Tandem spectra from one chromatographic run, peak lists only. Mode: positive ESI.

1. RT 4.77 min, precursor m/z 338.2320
Product m/z	278.2475	279.2496	280.2623	296.2575	297.2620	306.2430	308.2583	309.2621	320.2584	321.2597	324.2520
Rel. Int.	55	6	7	100	5	7	65	13	24	9	14

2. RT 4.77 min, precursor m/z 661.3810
Product m/z	161.1252	189.0836	360.2794	404.1497	408.1098	422.1839	423.1904	443.0595	449.1541	457.3025	458.2132	466.1879	477.1102	484.1958	485.1877	485.2077	494.1295	502.1888	502.2211	514.2850	544.2211	583.2969	643.3235	644.1962	644.3237	645.3032	645.3436	646.3342
Rel. Int.	7	9	6	8	11	16	9	10	10	6	11	10	8	53	14	8	6	8	6	6	10	30	100	7	45	7	18	6

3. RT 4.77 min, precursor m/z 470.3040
Product m/z	147.1184	166.0833	184.1698	251.0741	257.2057	300.1299	349.3283	353.1490	358.1195	364.2810	366.1054	367.1151	367.1679	370.2130	373.1264	397.7022	398.1132	406.2942	408.0755	410.2313	410.2860	411.1917	425.1397	429.1886	452.1859	452.3054	456.1888	456.2067
Rel. Int.	26	27	57	24	57	44	26	100	33	79	22	27	54	62	43	23	22	49	28	30	32	34	27	25	40	27	33	28

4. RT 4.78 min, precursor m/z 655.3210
Product m/z	148.0762	151.0352	156.0643	222.0763	233.1242	301.0582	350.1011	360.1881	389.1708	415.1290	426.0660	471.0681	478.1130	481.2128	509.0500	510.0541	511.0533	511.0829	524.2030	525.2058	538.1114	539.3049	541.2089	560.2886	622.1341	622.2640	623.1479	655.3159
Rel. Int.	9	9	8	8	13	10	11	15	19	9	9	9	9	11	100	25	16	11	9	9	9	14	14	16	26	10	8	33

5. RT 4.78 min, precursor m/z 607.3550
Product m/z	179.0868	194.0657	215.2662	269.0732	285.0673	289.1458	322.0699	327.1228	359.1586	368.1306	408.2945	436.0882	436.1856	438.1213	446.2179	447.2230	472.1899	484.1005	484.2120	487.1144	491.1322	522.2559	535.2930	546.1335	576.3669	578.2096	589.3113	590.3123
Rel. Int.	9	16	12	11	9	12	13	16	9	10	19	11	9	11	28	12	11	11	11	10	11	12	9	9	14	11	100	20

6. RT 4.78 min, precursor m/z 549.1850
Product m/z	189.0527	229.0850	257.0829	261.1499	323.0932	339.0801	351.0823	371.1098	379.0847	394.1543	411.1300	429.1334	435.0695	436.0839	437.0879	457.1159	457.1361	458.1360	462.1533	471.1360	472.1436	473.1514	489.1518	490.1438	517.1403	518.1422	532.1615	532.3577
Rel. Int.	13	14	12	12	17	11	11	28	14	11	17	14	21	22	16	26	35	13	11	39	20	12	100	21	59	17	13	11

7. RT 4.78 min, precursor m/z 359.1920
Product m/z	105.0708	149.0893	241.2094	244.1947	245.1983	247.1076	258.1343	266.2462	278.2478	279.2500	280.2604	281.0784	284.2534	290.1590	296.2583	297.2582	298.2765	314.2679	315.2701	324.2541	325.2533	329.2234	340.1192	341.1049	342.2637	343.2330	343.2646	344.0847
Rel. Int.	12	5	6	12	6	6	7	26	59	17	14	6	5	7	100	22	5	45	8	37	5	9	15	9	87	7	16	5

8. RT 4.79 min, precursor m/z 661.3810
Product m/z	193.0494	229.1605	288.1279	298.0640	347.0846	349.0627	356.1380	365.1044	380.1113	397.0683	405.1348	408.1057	408.1478	409.1095	441.1948	450.1815	468.1669	484.1967	485.2016	489.2641	583.3159	602.3255	617.2531	642.4076	643.3221	644.3220	645.3324	646.3189
Rel. Int.	9	9	15	8	9	14	9	8	8	9	10	10	8	13	8	8	12	40	10	13	8	8	7	8	100	35	17	16

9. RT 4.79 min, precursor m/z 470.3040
Product m/z	238.0715	240.1138	245.1937	274.1095	300.1285	313.1061	317.1328	345.1360	351.1130	353.1506	354.1492	364.2817	373.1243	406.2925	426.2113	429.1895	444.2907	451.1841	452.1257	452.1688	452.2258	453.1438	455.1610	456.1905	470.3030
Rel. Int.	25	27	24	21	23	43	23	37	25	61	23	22	44	26	39	48	34	26	26	53	22	22	26	32	100

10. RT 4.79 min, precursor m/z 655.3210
Product m/z	194.0468	195.0380	248.0930	259.0992	327.0820	347.2549	381.1162	424.3320	428.2579	485.1168	486.2505	491.0414	505.1786	509.0530	510.0684	511.0413	512.2705	520.2546	523.2682	523.3091	538.2043	556.3282	581.1376	622.1357	624.2613	630.1863	637.2486	641.1974
Rel. Int.	12	14	13	13	14	17	13	14	14	12	12	18	19	100	24	15	12	15	14	13	13	28	13	22	18	14	13	13

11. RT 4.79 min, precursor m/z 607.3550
Product m/z	154.0840	301.1455	319.0415	348.1458	368.0924	370.1430	379.0824	393.1501	394.0974	395.1049	396.1051	436.0950	446.2063	446.2262	447.2113	460.2379	462.1896	489.2800	490.1907	494.1206	574.2018	576.3537	589.3081	590.3105	591.1800	591.3984	592.2160	607.3638
Rel. Int.	35	25	18	18	18	23	19	20	34	19	19	20	18	32	18	18	29	19	18	18	22	33	100	43	18	20	23	39

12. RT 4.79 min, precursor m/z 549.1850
Product m/z	255.0047	255.0255	256.0249	297.0743	309.0757	323.0933	339.0873	343.1180	351.0898	352.0799	371.1065	372.1137	373.1009	379.0728	380.0807	435.0640	436.0741	450.1578	456.1343	502.1437	517.1295	518.1362	519.1287	530.1424	530.2561	532.1584	533.3109	534.1543
Rel. Int.	6	38	6	5	11	8	11	12	16	6	65	14	6	6	5	23	8	7	5	12	100	18	8	6	8	6	5	9

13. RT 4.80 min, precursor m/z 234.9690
Product m/z	115.0607	119.0448	150.0658	169.1063	175.0776	177.0551	178.0618	178.0907	179.0538	192.0576	202.0505	206.0743	209.1363	216.0347	216.0499	217.0293	217.0862	218.0496	219.0198	219.0740	220.1186	221.0954
Rel. Int.	31	31	28	100	25	37	28	28	26	26	29	27	30	41	37	31	29	31	51	28	47	49

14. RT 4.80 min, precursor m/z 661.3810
Product m/z	105.0565	229.1499	288.1216	368.1496	369.1016	408.1144	429.1354	438.1992	441.1797	458.2326	461.1514	484.1926	489.2533	546.2382	552.2854	583.2941	583.3162	584.2973	621.1819	631.4109	643.2959	643.3214	643.3501	644.2545	644.3298	645.2072	645.3316	661.3850
Rel. Int.	30	38	24	42	29	60	32	24	28	37	25	94	34	29	33	53	49	26	27	26	40	100	57	22	67	23	22	31

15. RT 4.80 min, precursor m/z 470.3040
Product m/z	196.0755	271.0784	309.0713	313.1107	315.1218	327.0838	331.2030	341.1364	345.1727	373.1324	384.1520	407.3195	410.3102	424.2789	425.2053	426.1528	427.1811	429.1829	437.1579	437.1756	452.1728	453.1826	453.2050	455.1632	456.1999
Rel. Int.	54	38	52	47	77	40	67	35	36	100	36	45	75	38	47	54	48	63	49	45	40	82	76	67	46

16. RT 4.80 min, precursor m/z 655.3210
Product m/z	167.0265	186.0936	257.0804	328.1184	342.1259	364.1443	367.0840	412.1931	452.1495	469.0581	485.1125	497.2924	508.2832	509.0537	510.0562	519.1869	535.1991	540.1818	540.2298	548.2136	602.3569	622.1393	622.1851	637.2302	637.2704	638.2380	638.3859	640.2250
Rel. Int.	18	24	19	18	20	19	25	23	34	38	22	19	37	100	36	22	26	24	20	38	21	36	27	45	19	21	24	26

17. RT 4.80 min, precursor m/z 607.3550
Product m/z	289.1546	303.0906	324.0896	346.1277	351.1208	376.1367	391.0811	391.1153	410.1530	411.0539	414.1670	421.2839	422.3251	449.1203	454.0704	477.0878	495.0933	519.1273	530.1481	558.1435	564.1463	575.2905	588.2217	589.2958	589.3211	590.3112	591.3323	592.2213
Rel. Int.	45	38	45	35	39	39	38	64	58	35	50	35	35	33	41	39	52	51	40	41	40	40	47	65	81	34	34	100

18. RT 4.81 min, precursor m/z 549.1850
Product m/z	219.0975	243.1807	244.0974	255.0264	301.1046	309.0758	321.0745	339.0846	342.0924	343.1121	357.2538	371.1107	372.1152	379.0879	435.0680	436.0682	437.0865	442.2256	477.1169	477.2843	517.1303	518.1403	521.1147	531.2021	532.1707	533.1423	533.1891	533.2710
Rel. Int.	9	9	10	61	9	20	9	15	10	16	11	71	12	10	23	12	9	9	11	9	100	26	14	13	13	12	10	9

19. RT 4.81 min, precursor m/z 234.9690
Product m/z	167.0688	178.0610	179.0615	193.0066	195.1220	195.8524	207.1159	209.1029	210.0897	216.0336	217.0376	218.0460	219.0247	219.0686	220.0365	220.1004	223.1104
Rel. Int.	95	79	46	53	52	45	43	41	58	61	49	100	91	61	54	89	57

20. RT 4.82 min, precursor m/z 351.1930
Product m/z	249.1219	319.2020	320.2036	321.2115
Rel. Int.	10	100	22	6

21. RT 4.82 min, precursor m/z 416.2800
Product m/z	189.1147	232.1681	276.2289	278.2470	294.2438	296.2558	306.2401	310.2755	312.2512	318.2435	320.2581	330.2613	336.2552	338.2701	340.2474	354.2630	356.2802	358.2577	359.1122	372.2752	376.2681	382.2602	398.1893	398.2931	399.1256	399.2896	400.2674	401.2481
Rel. Int.	16	44	19	49	58	33	26	20	25	25	24	26	45	42	38	32	33	54	32	15	25	66	23	84	15	21	100	20

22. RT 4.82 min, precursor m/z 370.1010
Product m/z	211.0501	212.0498	239.0439	245.0425	257.0587	259.0642	287.0638	288.0843	288.1159	301.0210	301.0749	302.0262	303.0315	315.0536	316.0864	316.1169	324.1352	325.0645	325.1376	327.1364	329.0550	329.0969	330.0623	331.0817	343.0773	352.1028	353.1010	355.0829
Rel. Int.	89	18	76	17	15	18	34	27	18	100	18	66	23	17	41	33	82	26	31	21	49	28	26	15	27	15	22	17

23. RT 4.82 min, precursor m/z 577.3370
Product m/z	316.0803	337.1349	367.1408	368.1487	370.1669	380.1486	381.1178	397.1642	399.1832	414.1896	417.1881	423.0705	434.2135	442.1895	459.2144	460.1946	461.1950	473.1940	516.1377	559.3008	560.1136	560.3052	561.3016	577.3410
Rel. Int.	5	4	26	9	4	12	5	4	5	5	10	6	5	6	4	32	8	6	9	100	6	44	9	10

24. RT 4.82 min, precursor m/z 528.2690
Product m/z	231.1041	257.0726	277.1951	278.1826	318.1308	320.0927	333.0732	352.1164	387.1448	410.1508	410.1716	411.1454	413.1924	422.0713	428.1684	429.1771	434.1690	443.1957	464.0927	470.1174	471.1945	496.2241	509.2349	510.2358	511.2677	512.1794	512.2465	513.2477
Rel. Int.	15	13	17	13	23	16	19	18	16	21	14	14	34	13	100	27	22	16	31	15	20	17	37	58	20	14	19	15

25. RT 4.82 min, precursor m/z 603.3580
Product m/z	315.1227	318.0610	374.1254	406.1646	423.1796	425.1954	443.2023	468.2001	469.1886	471.2129	485.2030	486.2112	487.2140	504.2230	584.3057	585.3175	586.3203	587.3211
Rel. Int.	6	4	4	5	7	6	6	9	8	11	4	40	13	5	5	100	37	8

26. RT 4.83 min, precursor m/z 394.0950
Product m/z	224.0307	251.0739	263.1320	269.0794	278.2479	308.0516	323.0561	323.0894	326.0676	327.0688	338.0757	338.0978	339.0805	350.2044	365.0853	367.0812	375.1072	376.1109	376.1735	377.1018	378.0942	380.2777	394.0929
Rel. Int.	19	18	18	19	16	32	21	30	99	23	17	22	22	23	18	100	29	38	17	22	17	31	39

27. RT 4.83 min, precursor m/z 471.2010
Product m/z	177.0554	205.0836	231.0995	247.1334	283.0272	294.2841	300.1199	315.1205	317.1298	326.0631	327.0695	370.1243	373.1246	381.1181	382.1275	383.1289	384.1311	428.2098	429.1974	438.1899	439.1847	452.1801	452.2245	453.1942	454.1907	455.1997	456.2082	471.2066
Rel. Int.	11	9	10	10	8	11	10	51	10	14	30	9	58	10	100	32	13	15	13	48	15	8	11	15	22	10	11	31

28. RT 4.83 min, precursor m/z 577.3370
Product m/z	180.0674	191.0715	301.1059	309.0656	313.0663	351.0891	353.1313	367.1437	368.1454	374.1270	380.1479	414.1922	423.0722	442.1707	442.1915	460.1974	461.1790	461.2029	472.1482	473.1996	476.2122	546.2609	558.2597	558.2916	559.2985	559.3447	560.3036	561.2983
Rel. Int.	7	8	7	7	9	7	8	37	18	8	11	7	9	7	7	38	13	10	9	8	6	6	7	15	100	7	33	6

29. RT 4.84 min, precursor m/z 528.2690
Product m/z	314.1327	327.1266	387.1349	387.1574	387.1987	423.1841	428.1576	428.1781	429.1612	432.2209	434.1637	441.1739	469.2331	471.1839	472.1908	485.0938	489.2233	494.2444	498.1910	509.2361	509.2679	510.2529	510.3018	510.3433	511.2487	511.2889	512.2495	513.1259
Rel. Int.	21	25	22	20	23	20	36	37	50	21	28	31	44	100	23	26	20	21	19	71	34	79	25	31	27	23	23	23

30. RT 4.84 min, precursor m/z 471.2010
Product m/z	140.0699	219.0627	231.1046	247.1311	290.1031	315.1214	326.0650	327.0819	354.1319	373.1283	374.1335	382.1279	383.1324	410.1554	428.1731	429.0968	438.1933	439.1031	439.1944	452.2055	454.1950	456.1631	456.1957
Rel. Int.	10	12	9	10	8	39	12	14	9	44	10	100	25	13	10	9	52	9	23	10	13	10	24

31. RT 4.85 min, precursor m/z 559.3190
Product m/z	118.1226	262.0710	276.0862	304.0783	304.1167	305.1209	318.1331	319.1335	346.1279	372.1404	389.1705	403.1854	404.1871	407.1793	414.1905	415.1939	421.1966	422.1991	442.1854	445.2317	446.2345	463.2431	464.2460	465.2463	517.2532	518.2555	541.2900
Rel. Int.	6	13	26	5	32	5	37	5	18	7	4	21	6	17	34	9	83	19	8	20	7	100	25	5	11	5	8

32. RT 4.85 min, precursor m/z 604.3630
Product m/z	406.1636	423.1794	425.1927	441.1959	443.2058	468.2012	469.1921	486.2120	487.2153	585.3163	586.3199	587.3209
Rel. Int.	6	6	9	4	7	7	9	40	19	100	61	13

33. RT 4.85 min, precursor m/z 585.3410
Product m/z	168.1017	304.1302	423.1761	440.2066	441.1914	442.2036	443.2043	444.2107	467.2196	468.2036	469.1978	484.1935	485.2258	486.2141	487.2189	491.2374	492.2420	512.2970	523.2802	524.2979	540.2925	541.2938	542.3129	550.2760	567.3032	569.2861	570.2916	571.2994
Rel. Int.	13	12	13	39	14	12	27	11	11	62	30	29	56	100	26	31	10	14	11	11	11	27	24	17	21	97	31	60

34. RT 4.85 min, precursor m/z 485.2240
Product m/z	281.0773	315.1107	335.1682	338.1391	345.1361	373.1357	373.1748	389.1789	391.1824	395.2054	396.2082	399.1559	404.1857	417.1646	422.1968	423.1952	424.2018	425.1994	441.1955	443.2061	466.1837	467.2043	468.1655	468.1917	468.2201	469.1806	469.2299	485.2287
Rel. Int.	12	8	8	11	9	13	10	9	10	11	12	14	16	27	87	44	9	27	21	44	23	100	8	10	31	19	34	76

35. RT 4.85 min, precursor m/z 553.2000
Product m/z	355.0697	359.0650	369.0874	385.1187	387.0967	388.1003	391.0913	392.0941	397.0790	401.0768	401.1111	411.0979	415.0924	416.0927	419.1284	423.1156	429.1048	430.1120	443.1234	447.1177	461.1353	462.1375	479.0964	479.1497	489.1301	510.2857	521.1555	522.1609
Rel. Int.	9	15	15	15	90	23	94	19	23	10	15	13	55	11	9	17	43	15	11	17	100	35	22	9	11	14	52	22

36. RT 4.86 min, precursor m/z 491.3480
Product m/z	171.1196	224.0651	236.1530	249.1399	258.1484	290.1445	294.2408	358.2444	370.1675	380.1462	381.1490	391.1823	398.1580	399.1703	408.2053	409.1042	409.2208	413.1349	430.3125	431.3237	444.3293	460.3252	473.2173	474.1758	475.1830	476.1508	476.2678	491.3463
Rel. Int.	3	2	3	3	4	4	2	3	6	11	3	4	26	6	4	2	3	3	3	4	6	3	3	21	6	2	3	100

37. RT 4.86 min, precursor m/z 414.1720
Product m/z	141.0916	232.1709	276.0856	300.1213	302.1383	304.0787	316.1187	318.1333	328.1165	329.0654	330.1325	344.1476	346.1278	347.1313	350.1743	354.1335	355.1400	357.0941	370.1638	372.1430	372.1809	373.1469	373.1861	385.0909	386.1965	396.1797	397.1823	398.1922
Rel. Int.	7	16	13	17	7	30	9	27	19	15	11	14	74	20	6	23	8	8	13	32	29	8	7	11	14	100	28	8

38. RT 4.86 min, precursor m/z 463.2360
Product m/z	118.1231	276.0855	277.0899	304.0797	304.1197	318.1333	319.1357	320.1477	332.1479	346.1255	347.1360	403.1827	407.1801	421.1964	422.1980	445.2353
Rel. Int.	11	68	10	14	9	82	15	5	12	16	5	5	6	100	28	7

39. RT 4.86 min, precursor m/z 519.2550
Product m/z	137.0633	152.0745	250.1068	255.0975	262.0701	363.1073	363.1875	364.1917	369.0874	386.1254	387.1004	391.1849	404.1820	411.0895	415.1184	420.1653	429.1116	435.0899	436.2130	461.1371	462.1277	464.1942	465.1791	478.2431	491.1573	501.2468	504.3005	519.2482
Rel. Int.	4	4	7	4	5	6	32	7	5	6	11	5	6	4	4	4	6	4	5	8	6	7	5	4	4	8	4	100

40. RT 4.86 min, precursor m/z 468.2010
Product m/z	180.1010	267.1389	289.1411	315.1216	327.1262	328.1158	338.1330	353.1013	355.1225	356.1208	357.1348	373.1313	384.1442	386.2613	396.1484	405.1778	410.1521	422.1944	423.1644	423.1962	424.1960	449.1629	450.1631	451.1708	451.1889	452.2346	468.1955
Rel. Int.	16	10	17	14	15	11	15	16	13	20	43	15	11	11	14	16	10	71	12	29	15	11	14	32	11	15	100

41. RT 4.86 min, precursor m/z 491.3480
Product m/z	142.0874	166.0828	266.2428	271.0847	380.1455	384.3156	398.1624	408.2122	412.3040	416.1709	426.3279	430.3149	431.1141	431.1348	431.3206	444.3302	445.3366	447.1142	456.2368	472.3288	473.3192	474.1761	474.2512	474.3437	475.1718	491.3430
Rel. Int.	6	5	7	7	13	11	27	7	13	8	7	42	8	6	8	21	6	6	5	10	6	22	7	5	8	100

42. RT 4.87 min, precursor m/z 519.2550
Product m/z	184.0733	196.0987	250.1060	323.0900	361.0715	363.1902	364.1258	364.1806	385.1197	387.0967	391.1870	400.1534	401.1052	409.0890	411.1031	415.1363	422.2006	436.2022	439.0686	443.1137	461.0910	461.1436	464.1911	472.1362	500.3373	502.2120	502.2999	519.2479
Rel. Int.	13	7	31	7	7	100	9	8	8	13	11	8	7	10	10	8	13	8	9	9	8	11	11	9	9	7	13	97

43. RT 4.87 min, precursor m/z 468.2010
Product m/z	180.0666	180.1007	220.0996	279.1163	310.1111	355.0161	357.1301	365.0991	373.1342	384.1530	401.1714	405.1964	422.1794	422.2032	423.1942	424.2082	425.1994	428.2449	436.1815	450.1861	451.1725	451.2277	452.1340	453.2538	468.2045
Rel. Int.	13	19	15	19	16	13	25	15	13	15	21	13	14	41	26	13	14	26	15	13	40	14	15	13	100

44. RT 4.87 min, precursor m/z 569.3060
Product m/z	265.1917	332.1528	358.1274	384.1736	385.1855	386.1956	387.2011	412.1718	414.1913	415.1942	424.2111	440.2078	468.1962	484.1961	486.2119	508.2701	509.2708	510.2886	513.2247	523.2775	524.2651	525.2711	526.2742	527.2727	528.2929	551.2725	552.2701	553.2848
Rel. Int.	18	13	34	21	20	61	19	30	79	21	22	16	28	22	27	45	24	16	18	20	41	24	21	25	45	100	62	45

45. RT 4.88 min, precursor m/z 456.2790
Product m/z	151.0400	221.1194	261.1441	278.2479	296.1073	306.2450	320.2599	327.1167	330.0930	332.1468	338.2691	342.1336	345.0930	360.1465	361.1477	386.1878	389.1471	396.2773	397.2732	410.1895	428.2082	429.2070	431.1338	438.1548	438.2877	439.1492	439.2864	440.1418
Rel. Int.	10	20	12	34	13	14	37	10	10	21	12	14	10	19	13	14	11	31	9	16	100	29	10	11	19	21	10	9

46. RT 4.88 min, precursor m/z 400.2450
Product m/z	276.2327	278.2457	279.2515	280.2668	294.2424	295.2491	296.2576	306.2427	312.2535	318.2408	319.2428	320.2586	322.2376	322.2741	324.2548	336.2546	337.2601	339.1831	340.2509	342.2632	354.2681	358.2569	364.2477	374.1229	382.2575	383.2596	384.2713	385.2728
Rel. Int.	23	18	7	10	57	14	26	9	19	37	8	10	6	8	15	41	8	7	19	22	11	15	14	19	100	20	39	14

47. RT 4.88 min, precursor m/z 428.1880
Product m/z	260.1601	294.0825	304.0807	305.0848	309.1159	314.1364	316.1520	327.1068	328.1085	330.0493	330.0624	332.1494	333.1491	334.1619	342.0536	342.1315	360.1425	361.1432	370.1042	370.1970	384.1703	386.1591	386.1944	387.1992	400.2099	410.1934	411.1989	412.2156
Rel. Int.	12	15	46	18	11	23	12	25	17	28	31	100	14	20	12	66	32	12	12	16	26	14	58	15	30	70	24	14

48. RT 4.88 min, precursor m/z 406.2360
Product m/z	231.1057	288.1585	289.1456	293.1752	321.0978	322.1061	325.0936	334.0768	350.1020	351.1073	352.1151	363.1535	364.1151	364.2879	366.1421	367.1156	388.2481	389.2374	389.2590	390.1388	390.2397	392.1136	406.2398
Rel. Int.	17	31	84	17	28	40	29	17	87	64	26	25	18	34	18	19	100	17	31	55	16	98	27

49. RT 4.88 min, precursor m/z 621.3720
Product m/z	154.0868	254.1357	280.1908	311.0649	315.0743	343.2384	344.2374	355.1043	357.0729	357.0928	385.0688	425.1387	427.0821	427.1158	428.0907	454.0670	486.1446	490.2389	491.3229	507.2763	511.0745	578.3454	591.1898	602.1912	603.3331	604.3807	606.1441	621.3652
Rel. Int.	11	12	14	13	11	100	19	11	30	12	14	12	56	12	16	35	12	25	12	30	15	17	11	12	20	12	16	39

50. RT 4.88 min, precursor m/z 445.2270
Product m/z	176.0544	228.1029	233.0826	272.0979	289.1024	289.1490	290.1406	300.1245	310.2616	316.1198	318.1354	319.1454	332.1516	333.1484	345.1183	379.1552	384.3027	403.0916	404.1992	426.2075	428.2104	430.1176
Rel. Int.	8	8	8	8	8	16	16	13	11	8	100	14	42	13	8	8	10	8	12	9	10	11

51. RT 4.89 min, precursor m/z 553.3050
Product m/z	154.0832	154.1247	237.0879	251.1761	299.1382	303.0453	316.1860	363.1852	366.1428	374.1287	374.2370	381.0888	388.2504	407.0463	408.1949	433.1538	435.1220	464.0932	489.1432	494.2497	496.3624	497.2032	521.1784	524.1893	534.1566	536.2648	536.3021	537.2898
Rel. Int.	63	29	33	31	37	30	48	30	39	29	63	31	100	31	29	45	51	37	31	37	99	33	36	35	42	56	35	85

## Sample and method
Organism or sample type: Lecanicillium psalliotae
Instrument: Xevo TQ MS
Sample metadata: strain: H35; medium: brown rice
Title: L psaliote H35 pure compared on three substrates
Repository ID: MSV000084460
